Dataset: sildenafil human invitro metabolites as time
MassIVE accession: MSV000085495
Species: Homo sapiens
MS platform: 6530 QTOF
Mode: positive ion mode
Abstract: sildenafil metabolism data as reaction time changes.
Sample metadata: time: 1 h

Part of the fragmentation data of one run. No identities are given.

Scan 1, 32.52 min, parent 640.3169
{"peaks": [[100.0468, 100], [101.8545, 17], [102.0492, 14], [113.0672, 7], [135.1098, 12], [136.0635, 27], [141.0896, 9], [142.0170, 8], [143.0717, 40], [205.0197, 12], [260.0695, 12], [277.8354, 6], [326.0310, 10], [359.7858, 11], [413.1754, 13], [462.7145, 8], [464.7385, 17], [527.1982, 7], [573.2319, 39], [574.1585, 7], [585.2329, 25], [637.2431, 13]]}

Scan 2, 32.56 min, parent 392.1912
{"peaks": [[100.0470, 100], [100.0943, 12], [117.0863, 11], [131.9813, 13], [136.0577, 71], [137.0648, 23], [138.0582, 10], [140.0182, 17], [147.0126, 49], [149.0953, 32], [150.0105, 12], [153.0484, 44], [159.0846, 11], [171.0582, 40], [181.0493, 20], [185.0968, 31], [213.1212, 16], [227.8847, 23], [254.8958, 53], [268.7879, 18], [274.8381, 49], [283.0822, 18]]}

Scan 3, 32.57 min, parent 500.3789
{"peaks": [[110.1024, 33], [121.0555, 21], [157.0993, 13], [162.0945, 29], [163.1596, 6], [165.0514, 6], [183.0839, 12], [201.1127, 37], [209.0948, 100], [214.8379, 15], [219.2741, 11], [244.9032, 8], [246.9294, 34], [246.9870, 7], [274.9421, 8], [274.9818, 11], [306.1288, 6], [338.2806, 7], [387.1685, 26], [401.0485, 8], [437.6883, 6], [455.1612, 39]]}

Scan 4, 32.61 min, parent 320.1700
{"peaks": [[100.0452, 100], [100.1172, 5], [101.0189, 17], [114.9831, 12], [115.0557, 14], [122.9529, 48], [123.0870, 4], [125.0614, 42], [128.0241, 4], [133.0671, 23], [144.9154, 9], [150.9495, 8], [153.0768, 7], [162.8526, 3], [181.0809, 3], [202.9050, 56], [202.9985, 3], [203.0880, 3], [215.8964, 3], [217.1768, 3], [233.2303, 3], [245.0452, 3]]}

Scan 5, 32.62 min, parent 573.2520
{"peaks": [[121.0237, 2], [185.0735, 3], [189.0406, 1], [218.0413, 2], [271.1170, 7], [272.1075, 2], [289.1310, 2], [308.1369, 2], [325.1304, 4], [326.1438, 2], [343.1368, 21], [344.1411, 4], [345.1297, 3], [429.2001, 2], [467.0970, 1], [485.1943, 5], [486.1879, 2], [487.1838, 1], [501.2265, 11], [501.3938, 1], [502.2288, 6], [573.2517, 100]]}

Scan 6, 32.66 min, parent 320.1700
{"peaks": [[100.0493, 100], [100.1058, 3], [100.1294, 3], [101.0461, 2], [102.0063, 2], [109.0275, 20], [125.0602, 10], [127.9488, 8], [128.9433, 14], [142.9140, 5], [148.8265, 20], [148.8890, 2], [153.0809, 3], [162.8950, 4], [181.9431, 5], [183.9067, 8], [187.9104, 10], [203.0498, 2], [220.1056, 2], [226.9926, 3], [233.2568, 2], [296.1713, 12]]}

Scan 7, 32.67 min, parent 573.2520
{"peaks": [[142.9242, 2], [143.1086, 1], [198.1427, 1], [203.0721, 1], [253.1038, 4], [265.1609, 1], [271.1195, 3], [277.2144, 1], [289.1292, 2], [290.8758, 1], [325.1267, 2], [330.1399, 2], [343.1311, 24], [344.1433, 5], [361.9045, 1], [484.5413, 1], [485.1940, 2], [501.2294, 13], [502.2371, 6], [535.3885, 2], [570.2775, 1], [573.2500, 100]]}

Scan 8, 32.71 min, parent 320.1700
{"peaks": [[100.0476, 100], [101.0479, 12], [119.0838, 15], [140.9184, 5], [144.9079, 34], [148.9040, 18], [153.8134, 3], [153.8561, 4], [161.9970, 9], [165.8991, 3], [166.8066, 3], [170.9140, 18], [177.1038, 4], [180.9175, 7], [195.0964, 5], [214.8602, 5], [214.8941, 7], [215.8685, 6], [216.9491, 3], [242.1441, 5], [258.8579, 11], [287.9135, 4]]}

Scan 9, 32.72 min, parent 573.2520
{"peaks": [[105.0739, 1], [113.0579, 2], [114.0863, 2], [142.9599, 2], [201.0925, 3], [271.1167, 9], [283.2038, 2], [290.8507, 2], [325.1195, 3], [343.1361, 37], [344.1368, 6], [344.2890, 1], [345.1453, 2], [377.0528, 2], [429.2075, 2], [485.1718, 3], [487.2155, 2], [500.1640, 2], [501.2274, 13], [502.2341, 9], [503.2132, 2], [573.2508, 100]]}

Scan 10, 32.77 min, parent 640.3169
{"peaks": [[100.0466, 100], [101.0534, 12], [113.0548, 22], [118.0950, 12], [134.0892, 18], [136.0618, 18], [142.0993, 14], [143.0667, 30], [146.0613, 36], [147.1131, 17], [183.0589, 10], [225.0759, 13], [228.0608, 17], [246.0748, 12], [265.0849, 16], [297.0717, 21], [301.0511, 14], [348.8486, 11], [356.1210, 10], [387.0526, 19], [573.2433, 12], [573.2931, 8]]}

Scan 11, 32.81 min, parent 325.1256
{"peaks": [[105.0767, 30], [111.9742, 27], [115.0509, 100], [117.0089, 10], [130.9888, 9], [134.8760, 43], [140.9181, 20], [141.0679, 36], [152.9025, 16], [153.9272, 14], [154.0821, 57], [162.9258, 46], [174.8698, 28], [181.9362, 20], [207.8846, 13], [220.9315, 26], [229.8549, 17], [239.1407, 20], [239.8155, 8], [240.0283, 8]]}

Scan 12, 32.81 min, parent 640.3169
{"peaks": [[100.0461, 100], [101.0560, 14], [136.0762, 21], [171.0561, 8], [184.9751, 19], [193.1183, 8], [246.1140, 13], [316.1780, 25], [321.0544, 12], [322.0970, 9], [325.1303, 7], [357.0609, 15], [405.1830, 9], [418.6605, 11], [429.8045, 8], [436.1488, 10], [463.2316, 13], [467.1476, 9], [518.3642, 7], [573.2573, 18], [573.7952, 10], [585.2467, 20]]}
